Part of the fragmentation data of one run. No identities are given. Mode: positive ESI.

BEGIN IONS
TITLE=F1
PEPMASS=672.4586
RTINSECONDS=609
226.9494 60
256.1622 54
283.2613 52
306.7577 70
309.2450 58
323.8018 68
475.2628 52
481.2572 54
505.6824 58
513.3406 98
517.3049 54
641.4427 52
641.9464 60
655.4739 60
669.8037 60
670.1199 86
670.4725 100
672.4583 999
END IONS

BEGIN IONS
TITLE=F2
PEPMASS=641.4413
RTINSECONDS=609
99.0476 101
137.1305 90
165.0686 74
178.8949 87
200.9700 107
215.1471 70
309.2767 77
328.1785 90
329.2271 97
336.7129 74
345.0280 80
637.0340 74
637.9184 80
638.1894 141
638.4457 127
638.7457 84
639.4373 221
641.4400 999
END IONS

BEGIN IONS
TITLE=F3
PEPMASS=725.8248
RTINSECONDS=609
228.1475 62
307.9508 59
383.2559 55
439.2058 55
495.2815 88
551.3041 59
663.4543 168
685.4368 999
686.4379 481
687.4438 77
688.4694 66
694.4648 54
694.9725 86
700.8099 59
718.0681 65
722.0023 55
723.4874 122
725.8262 554
END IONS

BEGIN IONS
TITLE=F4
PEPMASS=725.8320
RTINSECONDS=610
229.1422 59
309.2823 199
383.1380 89
426.4066 61
477.3315 64
495.2724 81
588.5620 61
663.4735 85
664.4501 72
685.4379 940
686.4367 522
687.4388 62
694.9754 70
723.8441 102
723.9926 100
724.0875 72
724.1602 131
725.8329 999
END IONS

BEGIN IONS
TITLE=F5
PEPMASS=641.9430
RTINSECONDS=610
177.1236 129
182.9863 124
211.0969 201
219.0967 113
333.1049 196
354.9855 113
355.2845 185
409.2340 144
479.3135 160
555.8930 175
610.4092 113
628.7768 201
639.3200 118
639.4020 170
639.4327 165
639.5223 191
640.0412 113
641.9421 999
END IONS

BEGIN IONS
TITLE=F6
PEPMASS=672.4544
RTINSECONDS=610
81.0702 57
117.0878 62
163.0682 85
186.1191 57
201.1137 57
229.0014 57
235.1335 67
270.2128 77
308.1224 60
309.2737 166
310.2825 62
467.8159 70
493.3390 94
582.3156 72
585.3679 60
670.1073 77
670.4931 82
672.4612 999
END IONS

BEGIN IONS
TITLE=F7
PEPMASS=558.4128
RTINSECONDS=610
115.9623 103
201.1867 94
221.1084 75
226.9381 87
256.0634 78
270.9767 115
313.1397 78
316.1478 78
387.0425 72
388.1404 100
391.1698 69
391.2447 72
418.9163 75
536.9979 72
537.0355 72
556.3185 78
556.8610 75
558.4124 999
END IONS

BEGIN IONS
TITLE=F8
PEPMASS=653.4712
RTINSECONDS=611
155.0674 97
200.1172 97
223.0018 97
241.2437 107
265.2780 111
283.1141 176
309.1284 114
506.3478 80
511.3186 86
563.1417 83
617.4536 83
619.4195 97
650.4489 881
650.9433 999
651.0006 360
651.4493 214
651.5201 118
653.4645 470
END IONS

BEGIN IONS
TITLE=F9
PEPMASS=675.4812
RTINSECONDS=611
196.0811 102
285.1120 123
293.6929 167
309.2768 102
375.9062 95
395.2034 92
407.3192 109
409.7626 92
508.4686 92
659.5330 116
672.4606 856
672.7954 119
672.9670 999
673.1183 184
673.4607 733
673.5126 208
673.9677 239
675.4833 897
END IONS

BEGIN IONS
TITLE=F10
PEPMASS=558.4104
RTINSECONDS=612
123.0389 66
186.1452 57
187.1560 73
189.0240 57
219.0400 71
256.9147 55
267.1597 46
274.9916 48
309.1067 82
314.2025 57
322.9572 46
330.9822 48
350.2692 48
442.3172 48
532.1193 57
555.2684 101
556.3501 85
558.4124 999
END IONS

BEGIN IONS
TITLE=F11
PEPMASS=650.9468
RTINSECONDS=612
139.0989 183
161.1332 113
168.0692 134
169.1178 242
170.1968 129
174.9532 129
227.1055 134
313.1227 118
460.1739 140
485.2873 145
489.3151 118
602.9351 140
647.4485 140
647.4910 134
647.9198 134
648.6426 123
649.3446 140
650.9506 999
END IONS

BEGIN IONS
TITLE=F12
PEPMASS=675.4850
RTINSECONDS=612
97.1038 132
214.2250 86
218.1077 86
262.1727 109
283.2582 86
309.2130 124
310.2823 89
337.2271 92
347.0325 107
371.2715 101
467.8242 130
590.0870 121
672.4625 999
672.9561 438
673.0142 89
673.4473 351
673.5906 101
675.4824 487
END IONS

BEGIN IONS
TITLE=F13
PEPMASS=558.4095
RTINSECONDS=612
80.9502 64
97.0617 50
173.0758 50
180.9477 53
183.2164 61
221.0776 59
243.0635 48
277.1513 61
295.1878 55
333.0464 53
377.1329 48
416.3975 70
420.9674 64
461.2402 83
533.0018 72
555.3005 50
555.3535 55
558.4108 999
END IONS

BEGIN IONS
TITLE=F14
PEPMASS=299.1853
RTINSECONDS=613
89.0581 72
125.0779 42
129.9891 84
133.0943 79
133.9771 57
209.0756 49
210.9878 42
233.9087 72
253.1992 84
263.1480 47
265.1518 47
281.0397 52
283.1800 128
297.1628 52
297.1847 62
299.1825 999
END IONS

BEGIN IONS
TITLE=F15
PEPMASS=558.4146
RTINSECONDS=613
186.1260 44
217.1006 52
243.2289 45
287.0109 40
318.8202 115
322.9749 40
333.1774 42
342.7552 42
380.1243 56
399.3019 42
420.7816 49
493.3091 42
495.2552 42
497.9389 40
544.3162 57
555.3589 52
556.2899 82
558.4106 999
END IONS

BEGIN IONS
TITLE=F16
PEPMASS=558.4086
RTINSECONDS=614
157.0891 34
257.1041 42
261.1535 34
270.0442 36
291.1497 31
299.9141 32
333.1253 39
349.2003 31
351.1764 32
354.9305 32
356.9515 31
372.1723 36
393.2535 38
451.2278 48
489.1311 31
516.0432 38
555.3087 51
558.4100 999
END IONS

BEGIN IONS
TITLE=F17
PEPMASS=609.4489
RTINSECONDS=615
117.9591 81
130.9879 109
152.1571 97
171.1016 78
256.9221 95
275.8983 75
300.9811 75
325.1811 75
351.0195 114
454.0205 92
579.8442 100
592.1841 78
605.9637 86
607.0267 75
607.3833 120
607.4202 337
607.4594 159
609.4467 999
END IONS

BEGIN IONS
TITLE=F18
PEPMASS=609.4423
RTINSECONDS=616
150.9335 37
158.9699 35
162.0892 45
211.0961 49
264.2628 35
269.1308 37
318.2223 48
385.1807 43
395.2165 37
472.2977 38
484.9540 55
562.8540 45
605.8303 66
606.4119 61
606.4761 63
606.9056 37
607.3226 45
609.4421 999
END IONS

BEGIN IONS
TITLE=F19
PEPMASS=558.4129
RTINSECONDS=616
78.9283 53
134.9968 60
158.9613 46
181.0849 58
191.0295 70
217.1149 75
226.9525 99
230.9918 53
250.2204 58
284.1266 92
299.3112 68
304.1079 58
327.1379 48
358.3668 60
393.2159 68
555.2136 84
556.3053 48
558.4094 999
END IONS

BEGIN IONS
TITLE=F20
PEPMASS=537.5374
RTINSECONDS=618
118.0858 69
134.9740 55
203.0565 106
227.0840 46
281.2922 181
281.3222 49
282.2810 999
283.2848 128
299.1891 55
299.3055 329
299.3480 55
300.0616 55
300.3089 91
336.8050 57
355.9478 62
380.1241 60
535.2985 71
537.5398 632
END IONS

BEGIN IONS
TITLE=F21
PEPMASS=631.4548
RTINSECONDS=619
135.9697 57
243.9386 59
283.0519 59
297.1379 52
303.0494 55
365.1944 70
389.2576 63
395.2494 52
416.2675 66
523.3173 63
543.0414 57
564.9250 52
628.4341 72
628.9042 61
628.9440 98
629.0729 55
629.4197 105
631.4567 999
END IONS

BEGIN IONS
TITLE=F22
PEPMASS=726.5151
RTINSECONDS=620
195.1496 222
496.3364 209
569.4035 209
621.4386 229
626.3685 229
679.4635 248
680.4354 229
685.4288 888
686.4255 261
687.4412 294
693.4938 281
723.4984 562
723.9014 366
724.4957 463
724.7632 222
724.8362 307
724.9962 438
726.5058 999
END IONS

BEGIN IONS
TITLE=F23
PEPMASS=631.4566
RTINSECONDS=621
90.9776 107
121.0646 114
173.0770 132
297.1714 125
328.2655 93
330.2356 111
359.1518 96
526.3319 118
542.3796 96
569.0276 96
628.4321 143
628.9358 325
628.9724 175
629.0939 175
629.3204 182
629.3953 121
629.7737 118
631.4611 999
END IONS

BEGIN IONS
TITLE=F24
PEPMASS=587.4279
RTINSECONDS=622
101.0700 102
129.9934 139
190.9050 160
224.0232 102
229.0291 105
262.0967 102
275.0874 95
281.1396 99
308.2960 85
329.1595 109
404.9699 119
584.3329 95
584.9003 95
585.2918 102
585.3787 88
585.4090 112
585.7407 122
587.4277 999
END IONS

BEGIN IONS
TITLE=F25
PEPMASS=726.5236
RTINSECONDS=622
287.2141 314
313.2008 274
383.2452 266
400.7558 274
545.3829 298
620.6343 371
671.4545 290
680.7161 290
685.4282 999
686.4401 387
722.4813 290
722.5222 298
722.9998 427
723.2959 572
723.4937 628
724.0165 604
724.1517 330
724.5144 322
END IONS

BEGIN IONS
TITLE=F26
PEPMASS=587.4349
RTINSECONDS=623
81.0308 139
90.9758 58
93.0703 66
117.9620 113
193.0766 84
267.1673 58
314.9716 58
316.1548 63
341.1812 82
531.0288 84
546.9537 63
565.0114 76
580.1200 58
584.2947 58
584.3873 60
584.4842 63
585.4326 92
587.4324 999
END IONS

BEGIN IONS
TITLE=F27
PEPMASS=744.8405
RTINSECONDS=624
217.1046 217
303.1180 136
349.1685 161
349.2107 141
429.2872 151
527.3594 136
681.8096 151
696.1297 156
725.4490 237
726.5708 166
732.5190 166
742.0027 202
742.2516 187
742.4987 156
742.7457 146
742.8407 146
743.1683 141
744.8480 999
END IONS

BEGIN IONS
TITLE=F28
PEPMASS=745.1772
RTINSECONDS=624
173.0776 97
176.0270 61
183.2175 63
207.0599 74
324.9986 59
330.2146 65
403.2444 67
619.4606 59
690.6708 57
738.5117 63
742.0226 67
742.5283 70
742.8325 65
742.9766 86
743.0197 108
743.1823 89
743.5213 131
745.1776 999
END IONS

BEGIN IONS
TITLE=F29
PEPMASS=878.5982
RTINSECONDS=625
263.1389 97
677.3632 106
745.8650 100
759.4152 94
793.0555 103
796.5453 122
797.0320 106
821.6355 94
833.5731 119
841.6308 97
853.5987 112
875.0768 144
875.1321 150
875.5747 97
875.6273 140
876.1186 144
877.0659 215
878.6014 999
END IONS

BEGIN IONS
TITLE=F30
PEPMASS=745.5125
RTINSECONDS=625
233.0885 86
268.1194 81
295.0868 75
403.2835 92
411.9741 81
521.9334 92
660.4657 101
706.9974 83
725.2383 98
725.8269 127
726.1647 75
726.8349 95
738.4969 158
742.9897 112
743.1956 158
743.2909 118
743.8334 153
745.5060 999
END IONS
